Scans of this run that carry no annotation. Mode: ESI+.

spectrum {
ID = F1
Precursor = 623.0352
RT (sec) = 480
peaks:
{289.942, 5} {331.953, 8} {351.960, 7} {373.967, 4} {391.981, 4} {393.975, 14} {413.977, 9} {415.973, 11}
{455.988, 13} {457.986, 8} {475.993, 24} {477.989, 32} {478.994, 5} {540.007, 94} {541.009, 12} {558.015, 25}
{623.033, 100}
}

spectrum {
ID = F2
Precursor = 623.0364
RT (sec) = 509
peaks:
{248.984, 4} {331.956, 8} {333.947, 4} {351.961, 8} {393.970, 10} {395.968, 4} {413.979, 10} {415.974, 6}
{455.990, 11} {457.980, 8} {475.994, 15} {477.988, 38} {540.005, 84} {541.009, 12} {558.014, 26} {559.017, 5}
{623.031, 100}
}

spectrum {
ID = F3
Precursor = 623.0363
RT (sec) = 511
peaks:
{289.946, 9} {331.955, 13} {351.962, 6} {373.967, 5} {393.973, 27} {411.980, 5} {413.974, 14} {415.973, 13}
{455.986, 17} {475.995, 17} {477.988, 42} {540.006, 100} {541.015, 8} {558.018, 36} {559.016, 6} {623.032, 79}
}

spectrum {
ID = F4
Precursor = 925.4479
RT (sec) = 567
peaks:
{195.102, 6} {226.954, 7} {295.148, 4} {302.809, 5} {324.155, 5} {381.206, 5} {417.098, 5} {453.232, 5}
{514.821, 4} {922.437, 6} {923.653, 7} {925.441, 100}
}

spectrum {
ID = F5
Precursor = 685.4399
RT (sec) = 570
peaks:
{123.042, 8} {145.997, 5} {164.080, 5} {179.065, 5} {197.077, 6} {205.101, 6} {209.077, 8} {223.094, 5}
{226.954, 9} {237.110, 13} {247.091, 5} {267.123, 11} {295.147, 9} {325.161, 6} {397.174, 5} {439.234, 5}
{627.486, 5} {685.434, 100}
}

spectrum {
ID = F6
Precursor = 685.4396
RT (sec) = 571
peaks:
{123.042, 4} {181.086, 11} {193.089, 6} {195.101, 8} {197.082, 9} {209.078, 5} {226.952, 8} {237.112, 8}
{253.106, 7} {267.111, 4} {307.152, 6} {311.145, 5} {343.101, 5} {351.177, 5} {353.085, 5} {381.186, 5}
{651.221, 8} {685.438, 100}
}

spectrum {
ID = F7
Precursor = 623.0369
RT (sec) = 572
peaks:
{123.041, 9} {193.087, 5} {223.095, 5} {237.110, 5} {329.956, 5} {331.949, 6} {333.951, 4} {373.964, 5}
{393.974, 11} {413.980, 6} {415.971, 13} {455.987, 11} {475.991, 15} {477.991, 26} {540.006, 78} {541.007, 7}
{558.019, 34} {623.030, 100}
}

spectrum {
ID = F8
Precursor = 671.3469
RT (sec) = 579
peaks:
{80.948, 36} {123.042, 100} {132.988, 27} {137.058, 48} {179.071, 31} {181.086, 22} {184.891, 22} {193.086, 27}
{195.100, 26} {197.078, 25} {209.080, 25} {211.097, 23} {216.924, 49} {237.111, 67} {295.154, 34} {309.167, 25}
{669.330, 26} {669.439, 31}
}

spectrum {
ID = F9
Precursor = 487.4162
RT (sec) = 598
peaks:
{80.948, 6} {90.976, 7} {123.042, 13} {132.990, 5} {158.965, 14} {169.087, 7} {184.888, 9} {195.090, 7}
{209.081, 15} {216.922, 7} {237.109, 5} {242.853, 6} {323.149, 6} {360.320, 6} {485.244, 7} {485.329, 6}
{485.394, 20} {487.413, 100}
}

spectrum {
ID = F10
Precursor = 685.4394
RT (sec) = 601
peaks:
{80.948, 7} {123.041, 21} {137.058, 6} {179.104, 7} {197.078, 7} {203.107, 7} {207.101, 9} {211.096, 8}
{216.924, 15} {218.920, 9} {221.077, 6} {226.962, 9} {253.099, 11} {325.152, 7} {355.067, 14} {683.361, 7}
{683.624, 10} {685.436, 100}
}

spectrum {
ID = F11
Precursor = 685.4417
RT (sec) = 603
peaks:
{123.043, 18} {137.058, 7} {158.966, 8} {181.084, 11} {192.077, 10} {193.084, 8} {209.078, 7} {216.923, 15}
{218.920, 11} {224.100, 11} {226.953, 11} {237.112, 10} {253.111, 8} {267.119, 13} {307.157, 8} {437.186, 9}
{683.586, 8} {685.433, 100}
}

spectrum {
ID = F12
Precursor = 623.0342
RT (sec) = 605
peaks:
{181.082, 6} {226.951, 11} {237.109, 9} {267.117, 8} {331.960, 9} {393.972, 14} {415.967, 8} {455.991, 9}
{475.992, 11} {477.987, 18} {540.006, 71} {541.010, 8} {558.016, 18} {619.492, 8} {620.444, 6} {620.493, 8}
{621.439, 10} {623.031, 100}
}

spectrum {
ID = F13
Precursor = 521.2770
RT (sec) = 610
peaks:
{137.057, 84} {179.066, 53} {184.891, 47} {197.080, 45} {208.892, 57} {216.922, 72} {223.058, 45} {226.956, 95}
{265.108, 51} {269.141, 59} {283.117, 68} {307.149, 51} {379.180, 49} {389.312, 44} {463.281, 51} {518.387, 47}
{519.255, 100} {519.329, 46}
}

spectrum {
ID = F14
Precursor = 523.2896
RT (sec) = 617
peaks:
{80.946, 38} {83.063, 39} {90.978, 96} {123.043, 100} {161.095, 41} {163.000, 37} {179.070, 42} {179.105, 38}
{193.085, 57} {197.083, 38} {235.128, 51} {237.108, 82} {251.128, 40} {293.142, 44} {293.171, 38} {335.183, 41}
{409.225, 44} {521.263, 39}
}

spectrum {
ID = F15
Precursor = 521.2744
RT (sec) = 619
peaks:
{123.043, 100} {137.057, 75} {181.086, 78} {184.891, 70} {209.078, 46} {216.924, 68} {221.079, 46} {251.128, 61}
{253.106, 45} {267.123, 39} {279.122, 49} {293.137, 51} {293.185, 40} {345.163, 59} {351.186, 42} {423.234, 41}
{518.428, 47} {519.257, 64}
}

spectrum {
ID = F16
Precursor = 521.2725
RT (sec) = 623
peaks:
{80.950, 71} {90.978, 51} {123.041, 100} {158.968, 63} {184.887, 43} {197.078, 61} {205.082, 53} {209.077, 44}
{211.101, 44} {216.928, 86} {235.091, 44} {235.131, 53} {237.109, 95} {277.182, 50} {343.171, 42} {389.310, 49}
{463.224, 48} {519.429, 51}
}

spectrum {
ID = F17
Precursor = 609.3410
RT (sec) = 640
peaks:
{90.977, 11} {123.042, 11} {181.085, 8} {197.079, 8} {200.953, 31} {216.923, 15} {218.924, 9} {219.103, 9}
{226.957, 7} {237.107, 12} {307.152, 9} {309.167, 8} {311.144, 8} {323.149, 8} {336.927, 9} {337.203, 7}
{369.194, 8} {609.340, 100}
}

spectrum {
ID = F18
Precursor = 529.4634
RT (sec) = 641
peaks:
{80.947, 19} {121.062, 6} {123.041, 9} {132.989, 11} {137.055, 11} {158.964, 5} {191.073, 5} {195.099, 6}
{200.951, 9} {208.889, 6} {226.954, 5} {235.090, 8} {235.134, 5} {295.151, 5} {333.168, 5} {486.292, 6}
{527.436, 12} {529.456, 100}
}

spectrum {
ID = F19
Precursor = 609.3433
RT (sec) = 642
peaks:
{90.978, 8} {137.058, 12} {158.966, 13} {200.951, 22} {208.886, 7} {209.081, 12} {216.924, 13} {218.920, 8}
{223.094, 11} {226.950, 13} {235.131, 15} {237.110, 13} {251.129, 11} {253.107, 10} {295.155, 17} {311.144, 9}
{353.157, 9} {609.338, 100}
}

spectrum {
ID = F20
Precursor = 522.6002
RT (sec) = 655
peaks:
{80.948, 10} {123.041, 12} {158.971, 7} {177.087, 6} {179.067, 12} {195.098, 8} {209.081, 6} {216.920, 12}
{219.098, 6} {223.097, 5} {237.112, 9} {265.099, 6} {267.123, 7} {279.155, 7} {293.144, 8} {295.153, 5}
{519.270, 5} {522.596, 100}
}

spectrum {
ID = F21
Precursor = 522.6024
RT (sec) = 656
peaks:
{90.976, 5} {123.041, 12} {135.005, 5} {152.046, 5} {153.055, 5} {158.963, 6} {184.892, 6} {193.082, 5}
{195.097, 6} {200.951, 5} {205.086, 4} {209.081, 7} {216.923, 8} {221.116, 4} {237.111, 11} {269.136, 4}
{463.234, 8} {522.595, 100}
}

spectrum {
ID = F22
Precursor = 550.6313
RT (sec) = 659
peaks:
{80.948, 6} {90.978, 13} {123.043, 18} {137.057, 7} {158.965, 13} {179.071, 6} {184.890, 7} {197.080, 8}
{209.078, 8} {216.922, 6} {233.113, 8} {249.110, 6} {277.138, 6} {279.119, 10} {295.111, 6} {307.155, 11}
{309.135, 6} {550.630, 100}
}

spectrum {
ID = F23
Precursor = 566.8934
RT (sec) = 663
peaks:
{153.050, 10} {158.965, 16} {181.086, 11} {197.080, 6} {209.080, 13} {216.923, 21} {218.922, 7} {226.952, 100}
{235.136, 7} {237.111, 16} {251.126, 13} {265.110, 6} {267.120, 11} {310.340, 6} {362.924, 18} {430.911, 7}
{564.309, 6} {565.285, 10}
}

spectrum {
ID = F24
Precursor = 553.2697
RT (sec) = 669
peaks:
{90.976, 9} {123.042, 21} {132.992, 10} {137.058, 14} {158.965, 17} {163.073, 9} {179.066, 8} {181.084, 11}
{197.086, 8} {209.076, 9} {216.923, 15} {226.953, 24} {237.113, 10} {349.167, 8} {550.629, 100} {551.241, 13}
{551.633, 68} {553.275, 17}
}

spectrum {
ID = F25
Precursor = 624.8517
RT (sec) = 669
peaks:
{226.951, 10} {477.990, 5} {540.006, 18} {622.028, 100} {623.031, 18}
}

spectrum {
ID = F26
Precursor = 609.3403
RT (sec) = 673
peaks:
{90.978, 5} {123.044, 6} {158.963, 5} {193.083, 8} {200.953, 22} {207.097, 5} {209.081, 5} {216.922, 13}
{226.953, 9} {237.112, 8} {251.132, 8} {253.109, 8} {265.102, 7} {305.174, 5} {336.929, 6} {465.247, 5}
{607.311, 7} {609.339, 100}
}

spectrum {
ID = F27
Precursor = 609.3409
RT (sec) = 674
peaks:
{80.946, 5} {123.044, 13} {137.057, 7} {158.962, 11} {200.954, 23} {209.078, 6} {216.924, 21} {218.922, 8}
{226.953, 12} {237.112, 5} {267.123, 7} {295.157, 9} {309.131, 7} {325.163, 5} {336.931, 8} {360.885, 5}
{607.349, 7} {609.339, 100}
}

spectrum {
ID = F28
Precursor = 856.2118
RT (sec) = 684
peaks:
{104.994, 9} {123.044, 15} {163.071, 8} {181.081, 7} {195.097, 7} {197.079, 7} {216.923, 17} {226.952, 23}
{233.153, 7} {235.132, 9} {267.122, 7} {293.140, 9} {344.863, 8} {420.883, 14} {429.161, 9} {469.201, 10}
{852.557, 8} {856.205, 100}
}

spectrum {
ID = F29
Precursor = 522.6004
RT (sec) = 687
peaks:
{83.060, 5} {90.976, 6} {123.042, 5} {123.081, 5} {193.085, 7} {205.082, 4} {235.133, 7} {237.108, 11}
{253.140, 5} {261.114, 5} {263.125, 7} {293.135, 5} {295.151, 5} {298.345, 5} {309.170, 4} {349.159, 5}
{463.257, 5} {522.598, 100}
}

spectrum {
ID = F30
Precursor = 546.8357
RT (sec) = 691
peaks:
{123.040, 7} {137.059, 8} {181.086, 6} {193.085, 7} {209.081, 9} {216.924, 100} {218.918, 26} {226.953, 70}
{252.130, 6} {267.118, 7} {274.883, 6} {284.906, 8} {341.156, 6} {342.866, 13} {363.172, 6} {413.172, 8}
{544.278, 8} {545.254, 7}
}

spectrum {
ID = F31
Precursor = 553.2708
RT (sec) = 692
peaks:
{80.949, 15} {90.976, 18} {121.065, 9} {123.043, 16} {158.964, 15} {163.071, 9} {177.094, 10} {216.923, 20}
{226.952, 30} {251.126, 11} {253.107, 12} {265.105, 8} {295.150, 9} {298.351, 9} {309.137, 8} {349.193, 8}
{550.629, 100} {551.637, 43}
}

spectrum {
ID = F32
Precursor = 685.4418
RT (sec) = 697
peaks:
{90.976, 9} {123.042, 17} {137.058, 9} {158.965, 13} {179.070, 10} {195.102, 12} {211.092, 8} {216.923, 66}
{218.921, 33} {226.954, 62} {253.104, 9} {295.154, 18} {311.149, 9} {342.873, 9} {344.865, 11} {352.898, 12}
{683.631, 11} {685.434, 100}
}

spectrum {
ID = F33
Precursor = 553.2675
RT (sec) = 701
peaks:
{80.950, 8} {90.978, 8} {123.042, 19} {137.058, 20} {158.963, 18} {197.082, 8} {209.080, 16} {216.924, 23}
{226.950, 36} {237.108, 21} {251.129, 7} {295.155, 15} {311.152, 8} {323.150, 10} {353.161, 8} {550.628, 100}
{551.320, 8} {551.636, 31}
}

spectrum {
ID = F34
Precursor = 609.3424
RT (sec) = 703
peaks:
{80.949, 10} {90.976, 8} {123.044, 20} {137.058, 13} {163.075, 8} {179.070, 9} {181.086, 12} {191.068, 11}
{193.089, 8} {195.100, 10} {200.953, 52} {216.924, 28} {237.110, 13} {251.124, 12} {323.147, 8} {336.924, 16}
{367.167, 9} {609.339, 100}
}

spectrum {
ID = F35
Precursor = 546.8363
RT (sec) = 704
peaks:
{80.948, 6} {137.057, 8} {158.965, 11} {181.082, 8} {197.078, 7} {208.892, 16} {209.081, 12} {216.923, 100}
{218.922, 15} {223.094, 8} {226.950, 39} {236.150, 6} {243.946, 8} {274.881, 6} {344.866, 6} {487.410, 10}
{544.273, 10} {545.260, 7}
}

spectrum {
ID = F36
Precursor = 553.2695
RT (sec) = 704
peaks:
{82.946, 6} {90.976, 11} {123.040, 12} {137.058, 8} {158.963, 19} {163.001, 8} {179.068, 14} {181.082, 6}
{193.087, 10} {197.078, 14} {216.923, 34} {226.950, 13} {235.131, 8} {237.110, 7} {251.130, 6} {265.108, 6}
{550.630, 100} {551.633, 42}
}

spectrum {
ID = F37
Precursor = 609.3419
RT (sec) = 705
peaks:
{90.977, 6} {123.044, 10} {158.966, 5} {181.084, 7} {200.954, 34} {205.049, 5} {206.891, 5} {209.113, 4}
{216.924, 15} {218.916, 8} {226.951, 12} {237.115, 7} {249.112, 7} {309.172, 7} {336.928, 5} {407.208, 6}
{607.327, 8} {609.339, 100}
}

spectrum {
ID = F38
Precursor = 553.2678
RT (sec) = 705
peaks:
{90.975, 7} {123.043, 12} {137.058, 9} {158.965, 12} {193.085, 9} {195.098, 6} {197.076, 10} {209.078, 13}
{216.929, 6} {223.096, 12} {226.954, 17} {237.115, 7} {269.140, 6} {293.138, 9} {307.158, 9} {335.182, 8}
{550.629, 100} {551.635, 45}
}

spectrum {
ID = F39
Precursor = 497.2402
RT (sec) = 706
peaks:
{83.062, 19} {90.977, 100} {123.043, 24} {137.057, 9} {151.075, 10} {158.964, 80} {181.083, 18} {193.084, 15}
{195.098, 20} {209.077, 9} {221.117, 8} {226.953, 25} {237.112, 9} {249.113, 9} {267.121, 8} {335.181, 9}
{349.158, 9} {369.184, 8}
}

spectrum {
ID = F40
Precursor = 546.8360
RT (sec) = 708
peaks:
{80.949, 6} {123.042, 11} {137.059, 10} {158.965, 7} {206.892, 13} {208.891, 7} {209.083, 6} {216.924, 100}
{218.922, 12} {226.953, 64} {295.145, 12} {305.136, 8} {342.870, 8} {344.865, 10} {413.183, 7} {544.270, 8}
{544.335, 8} {545.266, 9}
}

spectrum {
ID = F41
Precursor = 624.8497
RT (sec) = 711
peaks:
{123.043, 4} {158.964, 7} {216.924, 6} {218.925, 5} {226.952, 12} {237.111, 5} {477.988, 5} {540.004, 13}
{622.030, 100} {623.032, 19}
}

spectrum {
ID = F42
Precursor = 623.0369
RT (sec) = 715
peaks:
{90.978, 19} {123.080, 9} {158.964, 26} {209.078, 20} {216.924, 30} {218.922, 21} {226.952, 73} {251.130, 9}
{265.106, 8} {291.124, 9} {293.137, 8} {476.006, 9} {477.987, 18} {540.005, 67} {541.008, 16} {558.014, 13}
{621.336, 9} {623.033, 100}
}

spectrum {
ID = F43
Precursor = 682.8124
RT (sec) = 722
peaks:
{123.043, 22} {195.101, 31} {216.928, 75} {218.920, 32} {226.955, 100} {237.107, 21} {284.914, 21} {309.165, 25}
{311.143, 21} {342.866, 41} {352.900, 47} {363.169, 25} {381.193, 35} {410.864, 31} {412.853, 60} {420.886, 35}
{430.918, 27} {679.437, 22}
}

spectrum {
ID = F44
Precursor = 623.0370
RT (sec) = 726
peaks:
{82.944, 13} {90.977, 14} {123.042, 25} {137.054, 10} {158.965, 38} {216.923, 19} {218.919, 10} {226.953, 100}
{237.113, 15} {253.108, 12} {352.895, 11} {393.978, 13} {477.989, 27} {478.970, 11} {540.007, 57} {541.001, 14}
{558.012, 15} {623.036, 80}
}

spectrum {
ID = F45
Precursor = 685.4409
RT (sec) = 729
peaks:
{80.948, 9} {90.977, 11} {123.041, 12} {158.965, 17} {193.084, 9} {200.953, 8} {206.894, 12} {211.095, 9}
{216.925, 67} {218.922, 22} {226.953, 56} {267.117, 14} {276.879, 9} {311.147, 8} {323.144, 15} {352.904, 10}
{683.626, 20} {685.435, 100}
}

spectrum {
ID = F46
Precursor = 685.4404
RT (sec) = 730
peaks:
{90.978, 16} {123.043, 12} {137.058, 16} {158.964, 27} {179.070, 7} {206.894, 7} {216.925, 52} {218.922, 9}
{226.952, 59} {227.956, 7} {235.133, 8} {291.119, 7} {295.114, 8} {342.874, 7} {352.891, 7} {353.190, 7}
{683.627, 10} {685.437, 100}
}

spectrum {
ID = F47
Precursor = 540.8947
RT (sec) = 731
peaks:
{123.041, 21} {164.085, 10} {200.953, 100} {216.922, 28} {218.924, 12} {226.952, 22} {233.111, 10} {237.112, 17}
{253.105, 13} {253.140, 12} {293.137, 9} {311.150, 17} {336.929, 29} {353.194, 13} {409.224, 16} {471.256, 9}
{538.281, 11} {539.276, 33}
}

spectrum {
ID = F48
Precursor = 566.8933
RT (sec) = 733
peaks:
{90.977, 49} {121.061, 6} {123.044, 16} {137.056, 15} {158.965, 76} {179.069, 11} {193.087, 6} {197.077, 8}
{209.079, 12} {223.097, 8} {226.952, 100} {229.005, 6} {237.110, 7} {284.288, 6} {309.129, 9} {311.296, 17}
{363.181, 6} {565.301, 7}
}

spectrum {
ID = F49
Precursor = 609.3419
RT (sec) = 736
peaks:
{80.947, 6} {123.044, 15} {137.058, 8} {147.003, 5} {158.964, 11} {181.085, 6} {195.098, 5} {200.953, 45}
{205.086, 5} {216.923, 7} {218.920, 6} {226.952, 6} {235.132, 5} {237.114, 6} {251.129, 4} {336.923, 7}
{607.326, 7} {609.341, 100}
}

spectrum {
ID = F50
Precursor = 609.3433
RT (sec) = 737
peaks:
{90.976, 8} {123.041, 5} {158.964, 9} {167.069, 6} {195.100, 5} {200.954, 51} {209.080, 7} {216.924, 9}
{218.923, 5} {222.119, 5} {226.954, 9} {237.112, 5} {251.089, 5} {251.128, 6} {307.155, 7} {336.931, 11}
{607.322, 12} {609.339, 100}
}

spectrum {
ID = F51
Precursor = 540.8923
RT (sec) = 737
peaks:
{123.042, 14} {177.090, 12} {179.071, 11} {197.078, 13} {200.953, 100} {216.922, 21} {218.922, 14} {223.096, 12}
{226.952, 13} {237.107, 9} {251.132, 10} {278.146, 9} {336.928, 28} {409.216, 11} {538.257, 12} {538.299, 10}
{539.275, 26} {539.314, 16}
}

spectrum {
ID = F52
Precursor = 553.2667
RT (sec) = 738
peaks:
{80.948, 8} {90.976, 10} {121.059, 7} {123.043, 21} {124.047, 8} {158.964, 27} {162.997, 8} {163.072, 9}
{193.083, 20} {216.924, 23} {221.115, 10} {226.954, 19} {237.109, 13} {267.122, 11} {363.174, 10} {550.631, 100}
{551.282, 8} {551.631, 56}
}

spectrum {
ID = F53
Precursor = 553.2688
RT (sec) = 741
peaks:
{90.976, 18} {123.043, 31} {125.024, 11} {137.056, 10} {158.963, 20} {163.073, 6} {177.091, 10} {180.074, 9}
{209.078, 7} {216.924, 19} {226.950, 28} {230.991, 5} {251.125, 5} {253.104, 10} {265.103, 7} {550.632, 100}
{551.281, 11} {551.634, 80}
}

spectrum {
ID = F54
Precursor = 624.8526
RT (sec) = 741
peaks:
{158.965, 4} {216.923, 15} {226.952, 15} {540.008, 11} {622.030, 100} {623.033, 19}
}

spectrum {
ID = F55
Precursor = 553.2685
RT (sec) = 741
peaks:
{90.978, 14} {123.042, 18} {137.057, 6} {158.965, 22} {163.073, 13} {181.081, 6} {193.085, 5} {195.100, 8}
{209.075, 6} {216.923, 31} {218.923, 6} {221.116, 6} {226.953, 30} {237.111, 12} {311.296, 6} {550.628, 100}
{551.275, 7} {551.634, 49}
}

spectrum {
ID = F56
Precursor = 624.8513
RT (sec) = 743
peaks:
{90.978, 6} {123.042, 4} {158.963, 7} {216.923, 10} {226.953, 22} {455.993, 4} {540.008, 18} {558.018, 5}
{622.029, 100} {623.030, 23}
}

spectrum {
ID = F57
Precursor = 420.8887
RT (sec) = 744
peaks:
{80.947, 20} {82.945, 9} {90.977, 45} {123.042, 19} {158.964, 100} {159.967, 9} {179.107, 10} {209.076, 14}
{216.924, 73} {218.922, 19} {226.951, 55} {234.111, 8} {235.090, 8} {237.111, 9} {293.134, 12} {321.245, 8}
{361.171, 9} {419.205, 8}
}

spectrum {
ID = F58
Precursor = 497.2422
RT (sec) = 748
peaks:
{90.976, 100} {121.062, 7} {123.042, 28} {137.057, 13} {158.964, 76} {162.998, 6} {165.084, 7} {179.067, 13}
{181.082, 8} {195.102, 8} {205.080, 6} {226.950, 35} {235.131, 11} {237.111, 13} {251.125, 10} {263.159, 6}
{351.185, 7} {494.563, 6}
}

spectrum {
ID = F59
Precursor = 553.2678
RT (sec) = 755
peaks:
{80.947, 10} {90.976, 18} {123.042, 25} {137.060, 5} {158.963, 15} {164.083, 5} {181.084, 8} {193.087, 6}
{216.922, 14} {226.952, 17} {237.109, 6} {239.090, 7} {277.141, 5} {323.153, 6} {381.187, 5} {550.629, 100}
{551.270, 7} {551.629, 54}
}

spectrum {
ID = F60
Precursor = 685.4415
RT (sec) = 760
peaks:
{123.042, 22} {124.049, 10} {137.058, 8} {158.967, 15} {197.085, 9} {200.951, 19} {209.077, 14} {216.923, 61}
{218.920, 13} {226.950, 74} {279.109, 7} {325.170, 9} {352.894, 11} {383.198, 8} {627.592, 9} {683.346, 14}
{683.634, 20} {685.435, 100}
}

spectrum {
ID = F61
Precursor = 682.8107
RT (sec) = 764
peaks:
{137.055, 17} {164.078, 16} {216.923, 48} {218.918, 25} {226.953, 100} {237.108, 24} {311.148, 17} {339.149, 16}
{342.870, 22} {344.866, 23} {351.176, 35} {352.899, 39} {410.854, 25} {412.857, 18} {420.898, 22} {478.844, 20}
{679.450, 19} {680.342, 22}
}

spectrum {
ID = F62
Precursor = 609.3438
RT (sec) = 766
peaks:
{80.947, 6} {103.013, 5} {123.042, 8} {197.078, 4} {200.952, 65} {207.102, 5} {216.921, 12} {218.921, 6}
{221.112, 4} {226.950, 7} {235.131, 6} {237.110, 6} {253.110, 4} {293.135, 4} {336.934, 8} {523.289, 4}
{607.322, 7} {609.340, 100}
}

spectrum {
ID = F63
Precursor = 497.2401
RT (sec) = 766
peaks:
{83.059, 9} {90.977, 52} {123.041, 29} {158.964, 100} {163.074, 10} {179.072, 10} {181.082, 10} {193.084, 10}
{195.066, 8} {209.080, 9} {226.953, 71} {235.133, 11} {237.111, 31} {239.091, 9} {253.104, 14} {351.183, 8}
{495.258, 11} {497.247, 8}
}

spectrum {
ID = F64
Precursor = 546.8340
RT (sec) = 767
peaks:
{80.948, 41} {90.976, 30} {123.042, 26} {158.963, 39} {165.048, 18} {195.103, 26} {197.081, 25} {206.891, 16}
{209.076, 24} {211.094, 16} {216.925, 100} {218.920, 30} {226.952, 72} {237.105, 18} {275.124, 21} {287.132, 16}
{377.260, 16} {485.297, 18}
}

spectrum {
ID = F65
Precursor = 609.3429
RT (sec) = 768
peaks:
{64.979, 6} {121.063, 7} {123.041, 16} {137.062, 7} {158.964, 7} {179.070, 7} {197.081, 8} {200.953, 47}
{209.080, 11} {216.923, 11} {218.919, 5} {226.950, 10} {251.124, 5} {307.156, 7} {336.928, 8} {607.321, 7}
{607.358, 9} {609.338, 100}
}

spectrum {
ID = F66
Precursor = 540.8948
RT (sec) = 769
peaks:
{83.061, 14} {123.042, 14} {177.089, 9} {181.084, 10} {193.086, 8} {195.100, 9} {200.953, 100} {216.923, 13}
{218.922, 16} {223.093, 11} {226.954, 12} {237.111, 12} {251.125, 10} {293.140, 7} {325.168, 11} {336.925, 19}
{538.252, 9} {539.273, 20}
}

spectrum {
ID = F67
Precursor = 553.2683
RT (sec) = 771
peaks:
{80.947, 7} {90.977, 22} {121.063, 4} {123.043, 7} {158.962, 22} {162.998, 4} {179.069, 7} {181.086, 9}
{193.083, 7} {216.922, 24} {226.952, 17} {235.128, 10} {237.108, 8} {251.089, 5} {271.117, 5} {335.186, 5}
{550.626, 100} {551.633, 38}
}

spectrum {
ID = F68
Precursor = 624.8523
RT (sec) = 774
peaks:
{158.964, 8} {216.925, 12} {218.920, 6} {226.953, 18} {477.988, 5} {540.007, 10} {622.031, 100} {623.033, 18}
}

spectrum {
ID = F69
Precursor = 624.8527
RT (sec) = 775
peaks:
{158.965, 7} {216.923, 14} {226.953, 18} {477.984, 4} {540.007, 6} {622.027, 100} {623.030, 17}
}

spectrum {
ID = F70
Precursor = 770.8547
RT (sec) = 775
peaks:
{90.975, 11} {123.043, 9} {137.060, 7} {158.966, 16} {162.999, 7} {195.102, 7} {197.080, 9} {200.954, 22}
{216.926, 21} {225.111, 7} {226.953, 100} {237.113, 12} {253.107, 10} {294.941, 9} {362.930, 25} {410.854, 7}
{430.912, 23} {767.723, 8}
}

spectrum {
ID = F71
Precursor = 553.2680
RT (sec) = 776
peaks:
{80.948, 9} {90.977, 8} {123.043, 16} {158.965, 16} {165.056, 6} {179.068, 7} {179.105, 7} {191.066, 7}
{209.079, 7} {216.924, 22} {226.953, 18} {237.110, 13} {251.123, 6} {307.153, 9} {337.210, 6} {550.629, 100}
{551.264, 6} {551.629, 61}
}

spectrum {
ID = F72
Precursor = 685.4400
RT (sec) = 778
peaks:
{90.975, 3} {123.043, 6} {137.059, 3} {158.965, 6} {181.085, 3} {195.100, 5} {209.077, 3} {216.925, 23}
{218.919, 8} {223.098, 2} {226.952, 18} {235.097, 2} {283.114, 2} {305.143, 3} {344.862, 3} {352.901, 4}
{683.633, 4} {685.436, 100}
}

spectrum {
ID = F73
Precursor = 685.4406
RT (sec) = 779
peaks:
{90.976, 2} {137.058, 2} {158.964, 6} {200.954, 2} {208.895, 3} {216.923, 14} {218.919, 5} {225.074, 2}
{226.954, 13} {275.121, 2} {325.177, 2} {342.867, 2} {344.870, 2} {352.901, 3} {354.897, 2} {383.175, 2}
{683.639, 4} {685.437, 100}
}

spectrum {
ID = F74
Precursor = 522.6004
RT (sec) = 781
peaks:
{80.951, 5} {90.976, 8} {121.062, 4} {123.043, 4} {177.091, 3} {181.088, 6} {193.086, 3} {195.107, 5}
{197.079, 4} {216.922, 4} {221.117, 6} {237.113, 4} {245.077, 3} {249.109, 4} {267.121, 3} {335.143, 4}
{520.341, 3} {522.598, 100}
}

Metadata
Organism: Homo sapiens
Acquired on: maXis
Sample: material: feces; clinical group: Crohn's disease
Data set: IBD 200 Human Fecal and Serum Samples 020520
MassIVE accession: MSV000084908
